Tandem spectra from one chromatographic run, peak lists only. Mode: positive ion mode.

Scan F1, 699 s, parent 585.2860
TALL (30-100%):
98.0850,117.0949,283.1769,393.7528,427.2116,496.3316,499.3302,518.2802,550.1851,568.5216

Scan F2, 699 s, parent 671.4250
TALL (30-100%):
104.1151,170.0850,245.0771,282.1936,369.2515,393.2017,459.2767,557.2418,579.3901,628.9261

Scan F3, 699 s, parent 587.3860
MEDIUM (10-30%):
198.7617,482.0502,568.8680
TALL (30-100%):
59.0492,84.0497,384.0815,389.2083,457.9940,547.2173,571.4063

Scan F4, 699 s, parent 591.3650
TALL (30-100%):
159.1215,219.0592,320.2039,352.2511,386.6969,402.1509,464.2674,468.1592,485.2605,545.1298

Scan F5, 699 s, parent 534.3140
TALL (30-100%):
101.0997,290.1389,320.0790,365.2248,376.3019,389.1773,398.0311,477.3269,493.1884,513.9855

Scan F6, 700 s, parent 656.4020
TALL (30-100%):
112.1178,165.0256,183.1049,428.1667,463.0435,542.2958,563.3643,615.3002,621.4115,647.4202

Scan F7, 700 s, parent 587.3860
TALL (30-100%):
101.0660,105.0768,117.0866,233.1717,278.1936,389.2093,408.9635,516.3475,527.3785,547.2196

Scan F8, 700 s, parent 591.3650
TALL (30-100%):
144.0985,267.1586,282.0547,313.2597,390.7369,408.2705,442.2414,492.3624,509.2555,551.8044

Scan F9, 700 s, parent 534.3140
TALL (30-100%):
261.0222,266.9605,303.1134,328.7988,333.2778,367.2121,375.1888,495.3003,506.3336,517.3293

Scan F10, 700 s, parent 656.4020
MEDIUM (10-30%):
175.1326,644.4966
TALL (30-100%):
59.0519,289.2183,302.2361,322.1976,322.2567,537.2245,620.4048,636.3906

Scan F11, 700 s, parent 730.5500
TALL (30-100%):
59.0510,115.1120,115.1221,173.1519,234.1856,410.8682,474.3272,512.2972,525.5339,653.0801

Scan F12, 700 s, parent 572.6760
SHORT (0-10%):
117.0876,137.1105,229.2020,258.8252,473.2779,526.4003,534.8414
MEDIUM (10-30%):
111.0878,534.3383
TALL (30-100%):
572.6846

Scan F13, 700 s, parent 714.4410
SHORT (0-10%):
89.0559,99.0845,175.1444,233.1839,486.2563,507.8560,543.3365,545.8525,621.3990
TALL (30-100%):
714.4409

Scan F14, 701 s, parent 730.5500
MEDIUM (10-30%):
97.0707,154.1341,171.1092,174.1627,178.1360,348.2966,471.2873,491.0642
TALL (30-100%):
115.1105,173.1551

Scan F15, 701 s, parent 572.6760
TALL (30-100%):
175.1361,208.0821,215.8716,326.9151,430.4142,467.3074,508.3829,526.3686,528.3187,532.3365

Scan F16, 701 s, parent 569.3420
MEDIUM (10-30%):
551.6783
TALL (30-100%):
133.0877,172.1079,327.2132,391.3271,430.5191,441.2950,512.1161,516.3084,555.6779

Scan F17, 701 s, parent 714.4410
TALL (30-100%):
117.0914,130.0941,337.2283,421.2933,445.1912,543.6454,546.2904,562.7642,583.3760,698.1224

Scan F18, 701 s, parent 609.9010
TALL (30-100%):
164.1128,181.1602,279.2375,281.0570,358.3074,400.2861,445.7596,505.3183,556.3959,603.9106

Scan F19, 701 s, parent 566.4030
TALL (30-100%):
115.1220,171.1278,175.1343,275.2213,285.1455,305.1364,410.4195,427.2132,466.3134,525.3471

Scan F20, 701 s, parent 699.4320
MEDIUM (10-30%):
259.1324,267.1916,452.7014,458.3212,526.3477,598.8851,619.8408,661.0676
TALL (30-100%):
99.0755,504.1936

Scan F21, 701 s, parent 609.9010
TALL (30-100%):
145.1235,209.1459,242.1420,280.2113,283.2635,284.2798,494.3849,542.1993,561.1073,562.7319

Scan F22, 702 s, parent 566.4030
TALL (30-100%):
191.1867,283.2637,438.2853,467.3125,468.2869,496.3419,523.2778,535.8356,543.3478,566.3975

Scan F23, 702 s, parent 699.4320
TALL (30-100%):
112.1159,438.4447,575.0168,582.1046,622.3044,655.3444,658.3724,668.7154,670.8342,681.9135

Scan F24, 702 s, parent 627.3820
TALL (30-100%):
73.0309,89.0620,285.1281,335.1587,360.2243,452.2668,511.3949,547.0961,582.8463,598.4236

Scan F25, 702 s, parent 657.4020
MEDIUM (10-30%):
109.0753,133.1061,205.1433,425.0268,473.0936,511.1899,583.3960,602.3747,646.3470
TALL (30-100%):
657.3962

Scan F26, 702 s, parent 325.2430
SHORT (0-10%):
105.0463,237.1181,269.9947,285.2835,288.2846
MEDIUM (10-30%):
185.1283,285.2961,285.3080,310.0583
TALL (30-100%):
284.2936

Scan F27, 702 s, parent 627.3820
SHORT (0-10%):
531.3828,586.3226
MEDIUM (10-30%):
87.0495,89.0616,269.2386,450.2736,455.0400,578.3494,587.3476
TALL (30-100%):
627.3862

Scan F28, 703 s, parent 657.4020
SHORT (0-10%):
156.0883,302.1493,562.5187
MEDIUM (10-30%):
573.2266,579.2556,616.4180,627.9075,639.3276
TALL (30-100%):
429.1770,657.4105

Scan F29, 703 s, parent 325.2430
SHORT (0-10%):
181.0732,187.0751,215.8941,265.2736,268.1402,325.2394
MEDIUM (10-30%):
284.2733,285.0959,285.2961
TALL (30-100%):
284.2991

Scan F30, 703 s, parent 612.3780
SHORT (0-10%):
88.0484,237.1553,243.8289,269.2093,294.2186,431.2100,498.2370,566.0951,576.4025
TALL (30-100%):
612.3850

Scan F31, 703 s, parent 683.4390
TALL (30-100%):
147.1051,184.8276,215.1441,252.1645,454.2778,545.1367,622.3946,644.3884,644.4230,644.9009

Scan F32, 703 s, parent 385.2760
TALL (30-100%):
81.0779,95.0872,107.0839,109.0981,135.1146,135.1267,247.2412,344.3161,345.2928,368.1371

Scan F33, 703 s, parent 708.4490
SHORT (0-10%):
90.0645,385.3009,467.3400,497.7979,524.3386,588.4125,609.4215,634.4855,635.4150
TALL (30-100%):
708.4565

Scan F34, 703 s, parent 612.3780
TALL (30-100%):
283.2692,363.1834,388.2250,497.3594,511.9104,561.3590,562.9726,571.3535,574.3149,590.8419

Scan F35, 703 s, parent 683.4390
MEDIUM (10-30%):
171.1130,251.1694,385.2404,473.1742,542.0193,608.3694,651.3403
TALL (30-100%):
383.0038,649.4474,683.4340

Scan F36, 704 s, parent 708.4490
SHORT (0-10%):
105.0346,325.2860,423.0101,430.2585,499.3408,611.5011,662.3318,691.5930
MEDIUM (10-30%):
649.3534
TALL (30-100%):
708.4575

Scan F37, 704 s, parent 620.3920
TALL (30-100%):
211.2357,293.1964,320.2078,343.2098,372.2343,405.2554,439.2840,506.1060,529.9476,597.8940

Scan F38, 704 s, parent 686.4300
TALL (30-100%):
141.1661,254.2806,357.1532,390.9320,418.2702,459.2916,541.6309,601.1769,617.9033,677.4465

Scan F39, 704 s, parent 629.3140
TALL (30-100%):
155.1077,217.0871,415.8217,460.7795,500.4086,532.8581,560.3425,602.3260,607.0451,607.4024

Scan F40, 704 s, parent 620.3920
TALL (30-100%):
123.0781,129.0742,133.0864,158.9681,317.1359,427.2195,452.7397,453.2321,609.9526,614.3979

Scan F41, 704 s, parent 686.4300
TALL (30-100%):
95.0873,115.0819,123.1247,187.1088,230.1462,249.1174,409.2838,501.2825,603.0361,665.1130

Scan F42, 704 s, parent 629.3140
TALL (30-100%):
89.0608,158.0930,185.1172,442.2460,448.2004,489.3578,512.4193,554.3623,592.2932,616.3851

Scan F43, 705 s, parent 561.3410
TALL (30-100%):
117.0873,175.1428,193.1231,195.0090,273.1382,296.1317,461.7206,483.2537,522.3206,525.8448

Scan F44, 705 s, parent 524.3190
TALL (30-100%):
113.0617,115.0724,151.0598,327.2038,344.2801,415.7296,442.8119,443.1613,461.3655,482.3263

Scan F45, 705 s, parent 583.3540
MEDIUM (10-30%):
502.3022
TALL (30-100%):
124.0834,138.0536,177.1079,295.1148,453.1342,477.0094,527.1542,554.3771,554.8896

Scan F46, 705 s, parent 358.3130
TALL (30-100%):
116.0609,129.9890,155.0052,159.0405,190.1382,215.1122,229.1161,277.2065,316.2806,341.1488

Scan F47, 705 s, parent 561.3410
TALL (30-100%):
82.9440,123.1144,170.9984,260.8351,306.1003,385.3036,395.1263,479.2125,503.3831,525.8737

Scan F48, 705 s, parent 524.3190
TALL (30-100%):
88.0234,89.0583,98.1077,170.1042,224.1293,237.1099,296.2163,357.1432,404.1489,425.2946

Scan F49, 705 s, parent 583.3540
MEDIUM (10-30%):
89.0574,271.2349,358.2813,371.2343,454.2901,487.2289
TALL (30-100%):
253.2032,323.2442,554.3643,554.3826

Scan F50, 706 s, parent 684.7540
SHORT (0-10%):
173.1620,223.1696,477.2256,622.4146,622.9075,636.2611,637.4203,644.8978,646.7657
TALL (30-100%):
684.7609

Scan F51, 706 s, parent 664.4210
MEDIUM (10-30%):
159.1440,197.2391,249.8876,511.8702,556.0826
TALL (30-100%):
250.1837,523.4724,524.4791,586.3467,620.4058

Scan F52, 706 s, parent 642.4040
TALL (30-100%):
175.1370,258.1956,428.2067,429.0877,466.8999,522.9426,575.4142,582.5366,609.1447,624.9538

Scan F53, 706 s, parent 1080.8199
MEDIUM (10-30%):
112.1123,709.4459,758.6802
TALL (30-100%):
117.0901,117.0982,118.0945,349.2599,682.0480,829.3890,1063.7382

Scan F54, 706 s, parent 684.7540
SHORT (0-10%):
332.9399,338.1310,379.2292,415.7938,607.8423,626.3662,640.3597,655.7335
MEDIUM (10-30%):
650.7374
TALL (30-100%):
684.7637

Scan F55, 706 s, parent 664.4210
MEDIUM (10-30%):
450.3831,542.2891,660.0286
TALL (30-100%):
413.1462,463.3058,477.3235,523.4648,523.4825,524.4806,566.4253

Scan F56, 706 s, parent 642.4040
TALL (30-100%):
99.0835,131.0690,217.1770,235.1264,254.1431,255.2412,394.7329,474.3145,520.3959,613.1332

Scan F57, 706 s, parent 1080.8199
SHORT (0-10%):
117.0921,175.1306,231.1657,715.5396,950.8278,1008.5016,1063.7357,1064.7987,1072.5643
TALL (30-100%):
1080.8057

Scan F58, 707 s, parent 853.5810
SHORT (0-10%):
123.8812,196.1856,250.1432,481.2581,523.3005,685.0473,756.5786,802.9691,808.6393
TALL (30-100%):
853.5861

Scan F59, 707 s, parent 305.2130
MEDIUM (10-30%):
144.0787,195.1201
TALL (30-100%):
111.0873,193.0993,194.1044,208.1112,221.1196,263.0735,277.1164,305.2093

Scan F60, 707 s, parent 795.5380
SHORT (0-10%):
324.9880,397.2169,399.1181,471.3535,493.3428,651.4298,684.3375,727.4651,766.4740
TALL (30-100%):
795.5469

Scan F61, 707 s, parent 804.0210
SHORT (0-10%):
205.1263,236.1656,355.2297,484.3299,544.8683,563.7930,649.1456,649.5394,793.7480
TALL (30-100%):
804.0264

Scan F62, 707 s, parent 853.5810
SHORT (0-10%):
131.1116,341.2039,543.3276,602.9271,674.3654,744.0011,769.9911,781.5330,813.5221
TALL (30-100%):
853.5864

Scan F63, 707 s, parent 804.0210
SHORT (0-10%):
223.1311,332.9327,435.1933,483.3203,526.3802,544.8292,633.1608,691.3246,786.6852
TALL (30-100%):
804.0182

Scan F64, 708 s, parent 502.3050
TALL (30-100%):
217.0832,218.0386,295.1694,296.1858,343.2135,421.2005,447.2300,462.4035,481.2913,484.3894

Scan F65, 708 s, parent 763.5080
TALL (30-100%):
165.1032,189.0101,253.1645,258.2155,260.2180,329.2099,491.0627,511.8484,662.5274,754.5090

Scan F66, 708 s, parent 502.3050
TALL (30-100%):
137.0572,144.9829,149.0975,165.1246,233.1994,263.1572,295.1688,426.3124,461.2780,481.3107

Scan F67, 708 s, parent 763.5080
SHORT (0-10%):
249.1762,492.1540,569.3167,679.9366,715.4565,719.5385
MEDIUM (10-30%):
643.3179,684.3902,693.4355
TALL (30-100%):
763.5159

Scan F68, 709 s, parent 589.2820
TALL (30-100%):
289.2210,321.0225,388.2534,474.3157,501.3168,515.1907,522.4130,554.3544,554.3784,554.8865

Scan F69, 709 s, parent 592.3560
TALL (30-100%):
204.0999,326.0404,436.8177,476.3687,481.3904,517.0137,523.3452,547.3550,574.3522,580.8324

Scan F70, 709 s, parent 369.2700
TALL (30-100%):
121.0983,136.0513,152.1526,170.9993,207.1016,269.0731,333.1126,352.2377,359.0993,367.6613

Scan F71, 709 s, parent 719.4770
TALL (30-100%):
352.1742,399.1270,419.2729,423.3660,436.6928,479.4206,514.6624,554.3712,567.0975,648.4333

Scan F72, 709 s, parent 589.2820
TALL (30-100%):
273.1847,290.2002,299.0537,389.1536,487.3281,540.2659,554.3668,554.8731,575.6825,579.8553

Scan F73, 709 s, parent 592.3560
TALL (30-100%):
121.1033,235.0320,269.2765,277.2127,302.1573,325.2563,387.2796,493.4211,506.9928,556.5364

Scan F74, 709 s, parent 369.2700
TALL (30-100%):
89.0564,112.1205,139.0459,177.1329,214.1661,314.1719,327.0646,341.1852,351.2008,352.3791

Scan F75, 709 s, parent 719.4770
TALL (30-100%):
325.1437,339.8000,360.1949,371.1494,530.0393,579.4504,590.3071,590.3575,621.4133,655.4575

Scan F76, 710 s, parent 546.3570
TALL (30-100%):
89.0612,133.0663,325.2590,381.2390,396.1520,446.2887,483.2552,495.3572,510.1147,514.3384

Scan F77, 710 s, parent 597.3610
TALL (30-100%):
89.0560,122.0643,175.0935,177.1142,540.2565,554.8644,555.3594,562.3915,562.4905,580.5881

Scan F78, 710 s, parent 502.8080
TALL (30-100%):
176.1552,261.0630,309.0713,317.1886,339.2968,343.1898,421.2011,425.7680,463.1973,482.3118

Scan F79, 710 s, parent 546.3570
MEDIUM (10-30%):
218.1199,322.9414,363.1815,402.2968,402.7529,465.1992
TALL (30-100%):
117.0317,389.2061,395.2318,457.5583

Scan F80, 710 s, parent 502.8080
TALL (30-100%):
225.1182,237.0302,247.0989,270.1403,295.1737,297.1820,379.7896,381.1197,463.1888,463.3576

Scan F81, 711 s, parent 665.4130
MEDIUM (10-30%):
206.0984,213.1577,315.1588,481.2639,498.9852,589.7940
TALL (30-100%):
103.0771,523.4872,524.4653,665.4074

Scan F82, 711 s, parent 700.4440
TALL (30-100%):
380.1881,390.2330,439.2646,501.5649,554.8799,559.3828,568.8217,598.1355,629.3062,661.3106

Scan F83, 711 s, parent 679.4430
TALL (30-100%):
239.1452,273.1507,393.2136,477.8957,553.4421,559.4358,641.8571,648.4410,657.4169,661.0409

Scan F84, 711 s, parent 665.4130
MEDIUM (10-30%):
97.1012,235.1562,341.6792,471.2693,523.4729,558.5139,562.4059,661.5717
TALL (30-100%):
524.4879,580.2411

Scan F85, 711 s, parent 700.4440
TALL (30-100%):
195.9638,215.1655,303.1543,341.1395,412.6754,465.3407,486.5758,530.2435,597.6964,601.4189

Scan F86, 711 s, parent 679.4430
SHORT (0-10%):
211.1293,420.2780,507.3134,568.1367,639.4327,661.1029
MEDIUM (10-30%):
159.1238,223.1055,362.7185
TALL (30-100%):
679.4344

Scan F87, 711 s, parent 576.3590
TALL (30-100%):
270.2534,279.0934,320.2385,383.7130,419.7358,457.0460,466.7521,471.3643,476.2831,536.2003

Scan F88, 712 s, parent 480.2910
MEDIUM (10-30%):
317.1605,320.1535
TALL (30-100%):
151.0780,156.0561,239.1463,256.0261,318.1651,319.1748,378.3025,395.2257

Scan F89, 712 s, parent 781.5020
SHORT (0-10%):
99.0801,184.0744,254.2157,416.3605,614.3032,661.3029,674.4830,714.9747,724.4114
TALL (30-100%):
781.5082

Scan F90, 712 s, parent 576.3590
TALL (30-100%):
131.1165,180.1323,230.1548,445.9250,448.2645,504.2700,514.6831,516.5239,547.0214,554.3821

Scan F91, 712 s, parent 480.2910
MEDIUM (10-30%):
327.2927,460.3062
TALL (30-100%):
145.1125,156.0502,157.0611,287.1550,318.1580,369.1437,395.2256,459.2917

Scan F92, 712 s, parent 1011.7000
TALL (30-100%):
562.6910,609.4641,630.4476,724.6838,748.8735,792.8986,876.1702,918.2348,948.2664,963.9249

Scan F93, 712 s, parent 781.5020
SHORT (0-10%):
210.1133,337.0798,464.2896,491.0917,563.5051,584.8563,698.9199,709.4432,763.4938
TALL (30-100%):
781.5121

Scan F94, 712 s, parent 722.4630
SHORT (0-10%):
74.0650,108.0931,243.1784,274.0258,491.2855,617.4951,663.7204,696.4606
MEDIUM (10-30%):
693.9641
TALL (30-100%):
722.4720

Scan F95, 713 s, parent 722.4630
SHORT (0-10%):
133.0957,155.1052,505.2710,573.3031,651.3834,671.9015,689.7429,700.1122,704.2941
TALL (30-100%):
722.4692

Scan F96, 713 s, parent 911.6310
SHORT (0-10%):
249.1797,340.3427,384.1693,466.3651,575.5241,853.3749,862.6316,870.3934,894.5574
TALL (30-100%):
911.6332

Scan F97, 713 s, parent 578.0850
TALL (30-100%):
95.0901,185.0871,231.0747,244.1313,367.2044,404.1415,466.7178,521.3257,559.6174,575.9054

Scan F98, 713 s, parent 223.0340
SHORT (0-10%):
129.0747,137.9695
MEDIUM (10-30%):
96.9369,97.9474,137.9804,190.9963,192.0047,207.0457
TALL (30-100%):
191.0051,207.0316

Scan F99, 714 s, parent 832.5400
SHORT (0-10%):
59.0482,393.1563,499.9636,644.4026,670.4373,711.6654,718.8113,788.5132,798.4783
TALL (30-100%):
832.5436

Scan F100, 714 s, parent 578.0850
TALL (30-100%):
177.0215,301.0869,327.0170,340.7242,347.1910,349.1190,415.0425,437.1377,538.4012,548.2333

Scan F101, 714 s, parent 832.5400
SHORT (0-10%):
174.1229,271.2596,363.8688,416.0500,429.0568,569.5722,672.2202,711.4722,826.7578
TALL (30-100%):
832.5384

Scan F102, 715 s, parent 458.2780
TALL (30-100%):
179.1034,185.0723,231.1564,278.9499,341.2567,372.2017,418.2943,437.2792,437.7735,449.7375

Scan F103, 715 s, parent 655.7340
TALL (30-100%):
75.0506,89.0619,205.0812,223.1510,249.1647,328.2048,338.7281,353.2479,428.0547,486.9443

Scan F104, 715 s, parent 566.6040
TALL (30-100%):
130.9670,152.1078,224.2803,255.0341,298.3455,336.9626,359.7965,484.2264,526.3820,540.3257

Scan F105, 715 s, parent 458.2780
TALL (30-100%):
103.0581,133.0892,148.0755,221.1581,248.1293,385.2458,403.3050,418.2175,418.2362,437.2827

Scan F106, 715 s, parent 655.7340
TALL (30-100%):
59.0500,116.0826,263.2324,289.2010,341.0937,531.3884,537.1071,565.8828,614.9703,633.3296

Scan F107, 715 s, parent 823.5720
SHORT (0-10%):
403.2257,588.9739,632.4207,673.4467,704.1188,745.6876,775.4880,783.0005,783.2464
TALL (30-100%):
823.5714

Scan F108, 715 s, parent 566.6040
TALL (30-100%):
140.0658,145.1214,224.0359,254.1172,367.1891,437.1810,485.2827,503.8664,505.4312,507.3276

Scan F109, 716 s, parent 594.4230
MEDIUM (10-30%):
99.0807,198.8757,238.1458,287.8413,542.8204
TALL (30-100%):
310.6951,462.2914,487.3466,554.3606,570.1346

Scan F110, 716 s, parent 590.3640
TALL (30-100%):
147.1064,253.1556,275.1776,281.3093,343.2128,420.3351,520.3860,531.3328,547.4506,583.4043

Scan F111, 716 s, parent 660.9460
MEDIUM (10-30%):
616.3828
TALL (30-100%):
117.0955,143.1101,395.1912,424.3784,483.2691,603.3391,624.5746,627.4299,627.9215

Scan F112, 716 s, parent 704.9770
MEDIUM (10-30%):
131.0705,506.3008,592.0370
TALL (30-100%):
173.1007,255.1514,359.2285,586.5010,665.4160,687.4377,696.4475

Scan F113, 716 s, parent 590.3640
TALL (30-100%):
203.0995,211.1324,215.1307,219.0762,281.2932,312.0929,426.2161,508.4951,530.4032,554.3685

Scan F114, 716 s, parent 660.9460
MEDIUM (10-30%):
575.3109
TALL (30-100%):
337.1431,340.9799,421.2460,534.3516,561.2399,588.4181,599.3636,627.9162,650.3583

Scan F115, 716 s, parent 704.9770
TALL (30-100%):
203.1617,303.6731,388.1967,423.5027,598.3818,671.4544,673.0964,687.4371,699.7710,703.3654

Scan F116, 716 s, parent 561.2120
SHORT (0-10%):
117.0310,233.1597,320.9323,403.2508
MEDIUM (10-30%):
117.0364,117.0427,154.1603,498.2735
TALL (30-100%):
403.2258,404.2288

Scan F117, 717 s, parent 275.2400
MEDIUM (10-30%):
107.0979,147.0891,149.1328
TALL (30-100%):
91.0544,93.0705,107.0821,121.1004,260.1422,261.0686,261.0842

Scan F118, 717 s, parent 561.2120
MEDIUM (10-30%):
117.0257,180.9926,245.2441,339.2777,408.7626,466.3125,549.3276
TALL (30-100%):
117.0337,403.2286,404.2305

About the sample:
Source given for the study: cover crops
Preparation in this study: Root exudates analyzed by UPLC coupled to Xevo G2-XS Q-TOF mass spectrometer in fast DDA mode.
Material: root exudate
Title: CoverCrop RootExudates LCMS/MS DDA
Accession: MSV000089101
